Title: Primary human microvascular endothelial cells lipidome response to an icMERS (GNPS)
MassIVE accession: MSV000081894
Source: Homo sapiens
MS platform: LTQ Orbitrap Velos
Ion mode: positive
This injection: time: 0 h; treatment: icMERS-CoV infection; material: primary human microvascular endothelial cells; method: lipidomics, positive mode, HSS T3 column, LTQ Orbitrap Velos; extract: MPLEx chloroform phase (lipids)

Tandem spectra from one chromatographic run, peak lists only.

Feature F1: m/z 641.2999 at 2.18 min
short (0-10%): 149.181,153.166,179.029,180.196,327.209,353.133,389.423,397.218,437.372,441.020,467.766,481.262,499.956,505.460,511.276,554.584,606.457,619.059 | medium (10-50%): 340.070,623.011 | tall (50-100%): 267.324,624.329

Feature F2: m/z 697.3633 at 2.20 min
short (0-10%): 281.119,324.284,366.791,450.362,453.119,490.087,510.929,517.465,538.005,550.348,577.322,593.838,619.195,623.271,658.686,662.479 | medium (10-50%): 339.978,512.573,567.577,679.131 | tall (50-100%): 323.323,680.298

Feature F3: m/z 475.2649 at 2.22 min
short (0-10%): 311.298,334.330,347.131,367.233,371.233,388.154,423.310,444.746 | medium (10-50%): 123.113,181.143,195.199,259.303,341.184,346.268,395.136,402.331,413.257,416.464,420.212,431.268,441.149 | tall (50-100%): 459.304

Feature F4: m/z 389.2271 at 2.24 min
short (0-10%): 111.122,128.158,183.153,229.245,285.055,285.955,291.155,306.272,329.206,331.277,338.318 | medium (10-50%): 185.139,249.164,257.253,301.146,326.291,342.393,344.257,345.019,354.292,372.293 | tall (50-100%): 371.240

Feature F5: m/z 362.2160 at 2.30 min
short (0-10%): 112.092,115.062,141.046,153.058,191.203,227.088,263.213,264.229,274.992,302.310,309.363,318.166 | medium (10-50%): 99.069,113.110,129.127,157.115,232.241,281.305,299.155,317.130,327.137 | tall (50-100%): 344.964

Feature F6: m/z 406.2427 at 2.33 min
short (0-10%): 363.098,374.365 | medium (10-50%): 97.070,99.133,113.068,125.129,139.095,155.082,156.897,187.134,201.209,211.213,242.948,255.206,284.962,325.183,361.253,388.254,389.923 | tall (50-100%): 276.212,343.203,389.145

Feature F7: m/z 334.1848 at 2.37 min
medium (10-50%): 101.091,115.073,123.103,125.130,157.118,169.128,175.210,177.194,204.226,211.180,215.175,222.107,243.187,257.268,260.131,270.997,289.333,299.211 | tall (50-100%): 99.094,113.108,274.068,317.300

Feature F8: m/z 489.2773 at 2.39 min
medium (10-50%): 205.165,239.232,241.216,269.110,284.956,289.099,303.020,369.167,371.189,377.086,391.147,413.048,427.095,430.246,438.508,444.168,445.043,451.179,458.246,462.987 | tall (50-100%): 471.211,472.236

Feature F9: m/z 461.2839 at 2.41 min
medium (10-50%): 141.189,181.024,228.012,255.257,269.071,289.257,307.207,329.078,331.177,347.285,357.142,387.127,398.891,401.261,402.929,416.266,417.177,425.053,426.205 | tall (50-100%): 303.216,443.082,444.292

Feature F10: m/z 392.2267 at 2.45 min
short (0-10%): 141.094,255.047,260.146,260.922,318.232 | medium (10-50%): 97.131,99.094,115.152,123.140,149.920,262.275,279.112,295.228,315.047,329.283,357.142 | tall (50-100%): 113.086,149.082,280.161,347.234,374.266,375.196

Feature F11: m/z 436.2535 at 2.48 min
short (0-10%): 97.071,101.061,115.108,221.163,232.206,233.287,253.202,352.692,377.074,400.339 | medium (10-50%): 131.098,271.207,306.281,362.351,373.201,376.093,385.300,390.166,401.257,417.821,419.395 | tall (50-100%): 391.350

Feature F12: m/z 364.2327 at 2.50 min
medium (10-50%): 97.094,99.123,101.135,115.071,169.202,203.161,209.164,213.273,234.182,243.186,251.122,277.289,290.345,292.125,304.666,319.366,322.772,329.257,349.397 | tall (50-100%): 123.102,346.324,347.134

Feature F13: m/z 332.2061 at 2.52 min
short (0-10%): 111.086,113.027,137.087,157.159,169.174,171.204,185.228,197.127,213.168,215.061,221.046,234.983,263.057,275.168,297.135,300.157,301.261,314.147 | medium (10-50%): 269.248,287.023 | tall (50-100%): 315.184

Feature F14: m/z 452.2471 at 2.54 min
medium (10-50%): 97.021,99.135,111.050,113.089,115.005,123.123,153.069,155.113,188.238,262.310,303.171,343.281,354.269,372.347,379.245,401.490,408.193,409.094 | tall (50-100%): 407.095,417.149,434.345,435.485

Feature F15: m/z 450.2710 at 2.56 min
medium (10-50%): 97.133,113.136,119.067,157.189,165.156,180.180,206.066,229.070,245.093,255.293,277.192,329.285,353.011,369.226,389.419,390.280,393.201,405.339,415.091 | tall (50-100%): 320.113,387.230,433.280

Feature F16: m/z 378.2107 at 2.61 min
medium (10-50%): 85.050,111.140,115.151,123.135,125.098,131.083,137.156,139.131,141.187,157.133,248.172,265.311,290.163,298.210,301.324,332.253,333.252 | tall (50-100%): 99.082,315.225,343.170,360.431,361.251

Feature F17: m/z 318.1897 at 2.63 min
short (0-10%): 83.119,95.122,141.134,147.106,153.006,165.207,169.217,191.114,201.175,215.125,227.145,301.922 | medium (10-50%): 97.049,99.095,113.089,123.115,157.196,255.196,273.121,283.172,300.193 | tall (50-100%): 301.134

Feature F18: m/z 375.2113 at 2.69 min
short (0-10%): 269.110,274.300,299.342,300.196,301.266,313.125,315.373,329.191,331.274,332.398,347.370,352.903,359.051,366.790 | medium (10-50%): 286.118,312.303,330.140,340.265,343.259,366.113 | tall (50-100%): 357.158,358.165

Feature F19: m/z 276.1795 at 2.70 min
short (0-10%): 105.883 | medium (10-50%): 156.138,167.012,171.103,172.116,175.052,199.095,220.107,241.106,244.107,246.972,258.110 | tall (50-100%): 258.148

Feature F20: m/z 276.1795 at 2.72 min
short (0-10%): 147.121,150.136,163.114,172.075,188.231,199.219,213.212,216.136,220.151,230.141,231.085,232.115,234.184,240.293,244.288,248.132,249.235 | medium (10-50%): 241.107 | tall (50-100%): 258.126,259.141

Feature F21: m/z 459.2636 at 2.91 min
medium (10-50%): 347.140,459.265 | tall (50-100%): 403.202

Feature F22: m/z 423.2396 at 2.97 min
short (0-10%): 123.088,137.102,199.002,253.265,293.234,311.127,321.243,323.215,363.213,365.324,367.270,378.353,381.069,388.277,391.291,395.363 | medium (10-50%): 377.361,387.245,406.266,415.320 | tall (50-100%): 405.288,414.663

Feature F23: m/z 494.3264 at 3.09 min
short (0-10%): 99.135,111.058,113.101,115.084,141.130,155.107,171.190,248.207,287.153,321.125,438.276,443.347,448.517,458.337 | medium (10-50%): 123.037,157.048,364.242,449.377,459.383,476.326,485.680 | tall (50-100%): 477.280

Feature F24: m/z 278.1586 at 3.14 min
short (0-10%): 99.098,143.088,151.055,162.189,165.049,169.156,178.217,187.152,188.126,201.087,236.157 | medium (10-50%): 101.092,115.057,125.128,164.097,204.219,215.115,218.204,243.193,250.234 | tall (50-100%): 260.146,261.137

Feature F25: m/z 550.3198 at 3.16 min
short (0-10%): 138.974,141.010,153.125,169.070,181.144,276.155,490.413,514.669,542.404 | medium (10-50%): 123.062,157.087,215.143,377.160,420.250,483.327,497.247,499.159,505.303,515.357,541.646 | tall (50-100%): 532.570,533.291

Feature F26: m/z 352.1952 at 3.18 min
short (0-10%): 121.060,123.108,125.104,139.088,141.121,164.189,171.128,306.297,307.199,316.356,317.333 | medium (10-50%): 97.130,99.065,101.020,111.131,113.152,131.079,222.135,278.180,289.166,335.214 | tall (50-100%): 334.216

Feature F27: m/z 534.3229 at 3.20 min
short (0-10%): 113.029,123.037,139.119,141.179,157.141,169.194,171.170,187.146,290.300,361.306,457.159,459.375,467.291,471.430,481.297,483.374 | medium (10-50%): 404.252,489.329,499.304,516.433,525.512 | tall (50-100%): 517.308

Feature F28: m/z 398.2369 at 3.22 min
short (0-10%): 99.129,113.154,195.057,300.317,328.146,338.342,344.962,354.415,355.272,366.219,368.790,376.092 | medium (10-50%): 97.121,160.189,295.290,329.246,335.162,390.293 | tall (50-100%): 353.315,363.064,380.355,381.261

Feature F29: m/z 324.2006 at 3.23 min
short (0-10%): 97.126,99.059,123.123,138.030,169.204,179.199,210.194,264.259,265.197,266.133,281.252,282.279,283.098,288.212,292.242 | medium (10-50%): 278.231,279.202,289.145,296.248,307.146,316.158 | tall (50-100%): 306.225

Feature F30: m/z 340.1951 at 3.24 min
short (0-10%): 107.101,109.143,111.137,122.155,150.094,304.285 | medium (10-50%): 95.071,121.155,149.157,151.125,169.147,172.119,199.188,221.254,247.219,248.255,265.274,295.254,308.318,323.179 | tall (50-100%): 266.271,322.258

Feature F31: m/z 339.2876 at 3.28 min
short (0-10%): 81.103,95.084,97.106,107.134,109.107,111.104,121.109,123.095,139.106,149.127,151.154,163.200,177.151,191.234,195.251,293.233,303.321 | medium (10-50%): 135.092,247.238,265.281,321.272 | tall (50-100%): 339.291

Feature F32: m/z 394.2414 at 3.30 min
short (0-10%): 111.079,113.051,121.118,125.112,139.167,141.078,157.069,209.176,343.224,348.363,358.319,359.291,362.123 | medium (10-50%): 97.088,99.129,123.073,318.172,331.036,349.319,375.394 | tall (50-100%): 376.298,377.195

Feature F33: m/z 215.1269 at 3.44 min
short (0-10%): 99.116,101.049,109.139,115.047,137.180,141.159,157.132,168.010,169.152,173.105,180.172,183.178 | medium (10-50%): 121.079,155.042,159.082,179.167,181.202,187.171,198.219 | tall (50-100%): 97.067,123.032,197.089

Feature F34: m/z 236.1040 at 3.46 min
short (0-10%): 113.049,138.136,173.137,176.213,177.176,178.197,194.217,208.159,217.179 | medium (10-50%): 160.072,218.143 | tall (50-100%): 159.071,219.112

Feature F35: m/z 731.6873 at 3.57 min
short (0-10%): 99.043,111.044,151.072,155.070,167.067,177.112,185.076,215.128,228.167,265.088,298.198,333.934,417.408,476.866,496.935,577.469,656.562 | medium (10-50%): 133.085,172.141,184.073,619.464 | tall (50-100%): 171.137

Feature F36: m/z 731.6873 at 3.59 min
short (0-10%): 171.167,184.132,356.091,620.747,664.551,665.499,670.559,671.583,682.596,685.482,695.574,697.563,699.485,700.492,701.658,722.905,723.616 | medium (10-50%): 619.642,696.569,713.633,715.585 | tall (50-100%): 714.535

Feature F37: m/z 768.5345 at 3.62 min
short (0-10%): 374.411,375.351,377.218,495.352,517.519,723.559,736.705 | medium (10-50%): 376.310,392.260,393.295,750.515 | tall (50-100%): 751.565

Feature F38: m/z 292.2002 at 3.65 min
short (0-10%): 99.037,101.088,115.107,145.160,187.209,207.228,218.198,229.095,234.226,236.122,246.124,247.214,250.209,256.279,257.215,275.760 | medium (10-50%): 131.095,169.166,210.063 | tall (50-100%): 209.154,274.228,275.150

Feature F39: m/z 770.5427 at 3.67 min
short (0-10%): 227.277,377.284,393.400,394.359,490.326,510.950,699.450,703.528,709.376,712.480,717.609,724.561,725.450,734.927,738.284,740.518,741.120,754.286 | medium (10-50%): 395.314,735.652,752.710 | tall (50-100%): 753.555

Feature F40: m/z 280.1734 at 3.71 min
short (0-10%): 110.901,128.002,213.064 | medium (10-50%): 138.098,149.060,150.063,190.106,248.126,262.181,262.224 | tall (50-100%): 149.023,150.026

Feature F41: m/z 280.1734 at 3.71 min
short (0-10%): 150.189,204.039,208.182,220.084,221.177,222.160,224.088,234.145,244.237,245.263,248.183,249.193,252.077 | medium (10-50%): 89.010,149.118,151.102,205.091,207.061,262.207 | tall (50-100%): 145.023,206.073,263.120

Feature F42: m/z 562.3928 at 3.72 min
short (0-10%): 154.188,392.300,544.298,545.354,553.859 | tall (50-100%): 171.195,187.149,376.283

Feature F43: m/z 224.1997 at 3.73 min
short (0-10%): 81.113,95.097,119.101,136.161,162.189,163.182,166.208,167.135,168.154,178.137,181.185,182.144,188.138,193.076,196.243 | medium (10-50%): 133.062,150.191,175.175,207.125 | tall (50-100%): 192.185,206.132

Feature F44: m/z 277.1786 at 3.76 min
short (0-10%): 109.101,135.080,137.096,149.059,159.117,165.054,177.091,183.116,193.122,201.127,217.158,219.137,235.168,249.145,259.131,259.168 | tall (50-100%): 221.117,277.177

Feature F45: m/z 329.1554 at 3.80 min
short (0-10%): 125.108,138.041,165.049,211.168,213.145,237.171,239.149,241.213,297.112,311.183,312.224 | medium (10-50%): 123.011,137.045,139.060,181.098,183.059,195.166,251.013,252.970,269.201 | tall (50-100%): 197.126,255.128

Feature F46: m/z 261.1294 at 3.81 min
short (0-10%): 121.019,135.084,137.171,161.167,175.142,177.206,179.168,187.227,189.190,198.221,219.219,231.195 | medium (10-50%): 139.074,149.156,201.111,203.153,205.138,215.133,217.173,233.200,244.175 | tall (50-100%): 243.157

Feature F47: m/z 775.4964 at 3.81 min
tall (50-100%): 398.240,399.243,400.246

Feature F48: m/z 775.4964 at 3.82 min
tall (50-100%): 398.361,399.290,400.229

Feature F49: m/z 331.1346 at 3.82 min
short (0-10%): 98.984 | tall (50-100%): 331.135

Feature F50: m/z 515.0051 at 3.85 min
medium (10-50%): 104.992,268.998 | tall (50-100%): 186.995

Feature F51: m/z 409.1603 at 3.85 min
short (0-10%): 181.102,223.181,295.233 | medium (10-50%): 177.162,205.131,235.164,237.202,245.101,251.187,255.148,277.147,279.238,289.236,291.221,293.214,321.202,335.143,351.207,391.247,392.266 | tall (50-100%): 327.176,349.261

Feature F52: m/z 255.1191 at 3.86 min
short (0-10%): 138.067,139.171,140.169,167.148,173.077,183.198,199.075,209.234,219.190,223.128,227.176,238.250 | medium (10-50%): 137.055,186.986,195.078,197.191,237.140 | tall (50-100%): 123.047,181.081

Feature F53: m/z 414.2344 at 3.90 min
short (0-10%): 133.170,221.087,223.132,255.140,281.185,295.214,309.285,332.206,353.344,354.335,355.278,356.137,357.153,382.267,396.300,397.271 | tall (50-100%): 414.241

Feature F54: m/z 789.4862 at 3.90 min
tall (50-100%): 398.240,414.235

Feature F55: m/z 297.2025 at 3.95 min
short (0-10%): 165.097,179.155,181.192,196.141,223.145,233.247,237.145,239.114,265.177 | medium (10-50%): 195.108,279.170 | tall (50-100%): 227.096

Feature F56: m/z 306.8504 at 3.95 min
short (0-10%): 249.182 | medium (10-50%): 306.851 | tall (50-100%): 164.920

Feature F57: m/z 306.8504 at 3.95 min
short (0-10%): 123.061,219.254,221.206,225.162,235.144,263.222,265.289,277.246,279.244 | medium (10-50%): 150.085,179.137,193.133,207.097,233.194,247.107,249.154,251.186,261.192,271.216,275.169,288.223 | tall (50-100%): 289.204

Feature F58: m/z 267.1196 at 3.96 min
short (0-10%): 147.192,151.168,183.189,185.006,191.240,211.162,223.262,225.165,235.007,239.272 | medium (10-50%): 123.090,136.067,153.080,169.205,179.095,193.106,207.263,221.242,231.201 | tall (50-100%): 197.083,209.129,249.179

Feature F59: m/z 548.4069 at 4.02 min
short (0-10%): 376.258 | medium (10-50%): 173.164,377.262 | tall (50-100%): 171.149,172.152

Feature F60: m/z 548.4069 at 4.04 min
short (0-10%): 154.176,155.187,530.441 | medium (10-50%): 376.260,377.270,531.374 | tall (50-100%): 171.141,172.138,173.149

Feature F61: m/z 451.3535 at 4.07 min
short (0-10%): 128.169,128.953,150.102,199.036,200.973,212.849,275.874,308.831,392.263 | medium (10-50%): 164.919,376.259,377.263,451.353 | tall (50-100%): 378.264

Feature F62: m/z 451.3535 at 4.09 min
short (0-10%): 171.121,219.126,233.182,283.198,286.942,391.072,392.343,393.352,394.317,407.183,415.344,419.131,434.220,443.119 | medium (10-50%): 376.361,377.247,433.347 | tall (50-100%): 378.287

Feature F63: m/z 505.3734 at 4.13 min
short (0-10%): 171.182,172.111,407.010,445.360,473.357,487.351,488.395 | medium (10-50%): 447.359 | tall (50-100%): 130.079,376.261
